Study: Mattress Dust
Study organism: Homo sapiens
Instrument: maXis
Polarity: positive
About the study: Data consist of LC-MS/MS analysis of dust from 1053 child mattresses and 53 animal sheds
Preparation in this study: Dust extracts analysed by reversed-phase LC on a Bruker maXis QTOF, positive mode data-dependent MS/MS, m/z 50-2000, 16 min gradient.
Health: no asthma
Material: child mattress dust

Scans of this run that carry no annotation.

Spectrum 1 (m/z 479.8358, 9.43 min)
133.085   1.00
144.076   0.61
177.114   0.58
283.176   0.62
333.187   0.44

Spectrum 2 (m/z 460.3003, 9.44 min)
177.111   0.05
377.219   0.05
457.290   0.05
457.800   0.04
460.301   1.00

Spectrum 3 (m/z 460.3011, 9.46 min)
133.088   0.05
177.110   0.03
437.232   0.06
457.291   0.05
457.787   0.03
460.300   1.00

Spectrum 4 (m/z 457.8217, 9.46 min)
133.088   1.00
177.113   0.65
333.192   0.66
377.215   0.64

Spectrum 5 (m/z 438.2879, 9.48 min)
133.088   0.10
239.147   0.11
438.288   1.00

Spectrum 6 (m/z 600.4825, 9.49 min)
125.099   0.06
215.128   0.97
216.132   0.17
217.135   0.06
311.295   1.00
312.297   0.23
597.879   0.05
600.483   0.33

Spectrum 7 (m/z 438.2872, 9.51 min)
438.287   1.00
438.783   0.62

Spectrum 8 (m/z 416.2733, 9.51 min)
416.273   1.00

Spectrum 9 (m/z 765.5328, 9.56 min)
765.531   1.00

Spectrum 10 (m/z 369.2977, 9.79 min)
106.087   0.07
311.296   0.05
354.341   0.08
369.298   1.00

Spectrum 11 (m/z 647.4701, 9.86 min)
647.470   1.00

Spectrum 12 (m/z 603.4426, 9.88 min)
600.411   0.03
603.443   1.00

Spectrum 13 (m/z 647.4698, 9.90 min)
647.470   1.00

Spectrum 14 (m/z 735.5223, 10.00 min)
735.522   1.00

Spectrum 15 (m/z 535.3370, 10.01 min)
499.362   0.13
500.363   0.05
535.336   1.00

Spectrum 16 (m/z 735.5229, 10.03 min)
735.522   1.00

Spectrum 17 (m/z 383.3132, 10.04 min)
324.359   0.05
338.379   0.26
350.381   0.09
368.388   0.45
383.314   1.00

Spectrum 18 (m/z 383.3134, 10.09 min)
247.239   0.04
338.376   0.15
350.376   0.14
368.387   0.37
383.312   1.00

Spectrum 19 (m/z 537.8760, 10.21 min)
133.087   0.06
177.113   0.08
333.195   0.04
463.287   0.05
476.260   0.12
507.278   0.05
520.242   0.05
535.268   1.00
536.272   0.67

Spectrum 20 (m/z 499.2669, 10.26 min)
142.939   0.10
331.255   0.02
380.320   0.02
381.271   0.01
395.322   0.01
419.314   0.04
496.334   0.03
496.831   0.03
497.343   0.02
499.267   1.00

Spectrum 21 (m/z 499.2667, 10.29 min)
142.939   0.13
419.313   0.03
496.331   0.04
496.834   0.07
497.365   0.08
499.265   1.00

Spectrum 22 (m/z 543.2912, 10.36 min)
142.937   0.06
423.345   0.03
463.329   0.04
464.344   0.03
541.358   0.03
543.291   1.00

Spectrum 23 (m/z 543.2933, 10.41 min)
142.940   0.09
423.342   0.06
424.359   0.03
463.336   0.03
543.293   1.00

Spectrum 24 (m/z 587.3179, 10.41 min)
467.369   0.05
468.371   0.03
587.318   1.00

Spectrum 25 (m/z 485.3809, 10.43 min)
483.362   0.05
485.380   1.00

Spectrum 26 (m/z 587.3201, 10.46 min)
467.370   0.06
468.370   0.05
587.320   1.00

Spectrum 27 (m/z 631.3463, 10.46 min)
511.399   0.06
631.345   1.00

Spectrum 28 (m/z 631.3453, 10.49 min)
511.394   0.09
512.400   0.04
628.395   0.02
631.345   1.00

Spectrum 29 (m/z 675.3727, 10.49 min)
555.426   0.04
556.423   0.04
672.490   0.02
675.371   1.00

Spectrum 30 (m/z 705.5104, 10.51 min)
705.509   1.00

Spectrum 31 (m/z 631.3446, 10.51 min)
511.399   0.04
551.397   0.02
631.345   1.00

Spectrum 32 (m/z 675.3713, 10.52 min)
675.373   1.00
675.507   0.05

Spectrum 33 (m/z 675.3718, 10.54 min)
555.422   0.03
675.372   1.00

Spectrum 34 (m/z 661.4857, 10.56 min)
661.485   1.00

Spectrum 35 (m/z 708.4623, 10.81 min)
133.087   0.05
254.143   0.05
708.462   1.00

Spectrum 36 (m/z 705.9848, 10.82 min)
133.088   0.47
144.079   0.64
166.090   1.00
177.111   0.38
221.136   0.31
254.135   0.31
333.188   0.69
377.213   0.34
421.241   0.36

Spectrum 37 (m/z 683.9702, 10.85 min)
133.086   0.62
144.078   0.79
166.090   0.41
177.113   1.00
221.134   0.34
377.218   0.36
421.241   0.34

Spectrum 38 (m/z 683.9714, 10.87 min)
133.087   0.93
177.112   0.74
188.102   1.00
221.143   0.61
419.217   0.75

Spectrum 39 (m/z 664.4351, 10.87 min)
133.088   0.11
144.076   0.09
166.088   0.06
221.129   0.05
661.487   0.06
662.464   0.05
664.435   1.00

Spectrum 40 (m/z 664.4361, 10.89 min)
144.077   0.06
177.112   0.03
377.211   0.03
421.241   0.04
664.437   1.00

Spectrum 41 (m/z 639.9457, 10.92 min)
133.087   0.64
134.088   0.37
144.077   0.97
155.096   0.35
166.089   0.38
177.113   1.00
188.101   0.53
232.133   0.53
333.187   0.69
377.211   0.58

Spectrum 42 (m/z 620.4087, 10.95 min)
133.084   0.04
144.076   0.05
166.088   0.06
177.112   0.04
210.115   0.03
377.214   0.03
499.360   0.03
618.431   0.03
618.478   0.03
620.410   1.00

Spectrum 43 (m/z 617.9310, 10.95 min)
133.087   1.00
144.078   0.24
166.089   0.33
177.112   0.67
188.103   0.22
377.220   0.40
421.237   0.26
613.342   0.34
615.439   0.70

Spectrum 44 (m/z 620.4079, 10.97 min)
144.080   0.04
177.110   0.07
188.102   0.04
613.340   0.05
620.409   1.00

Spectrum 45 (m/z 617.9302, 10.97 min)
133.085   0.93
144.077   1.00
166.087   0.68
177.110   0.56
188.100   0.50
615.439   1.00

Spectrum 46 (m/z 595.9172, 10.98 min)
102.068   0.39
133.085   1.00
144.078   0.61
166.092   0.40
177.111   0.79
199.096   0.34
210.113   0.54
265.162   0.35
333.188   0.45
377.212   0.58
569.316   0.34

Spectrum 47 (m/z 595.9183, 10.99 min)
124.085   0.59
133.087   0.70
144.077   1.00
166.090   0.97
177.111   0.99
188.103   0.58
210.116   0.53
333.187   0.65
377.218   0.74
421.235   0.59

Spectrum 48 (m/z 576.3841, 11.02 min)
144.078   0.04
166.093   0.04
177.113   0.04
333.188   0.04
569.327   0.04
570.314   0.04
576.382   1.00

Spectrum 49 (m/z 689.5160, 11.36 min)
689.516   1.00

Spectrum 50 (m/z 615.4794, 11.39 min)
613.465   0.05
615.480   1.00

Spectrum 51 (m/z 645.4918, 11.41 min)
645.492   1.00

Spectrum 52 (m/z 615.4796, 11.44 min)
615.480   1.00

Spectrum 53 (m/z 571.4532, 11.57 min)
569.437   0.07
571.452   1.00

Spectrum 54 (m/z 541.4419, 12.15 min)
539.415   0.03
541.442   1.00

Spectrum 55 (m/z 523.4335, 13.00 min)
523.433   1.00
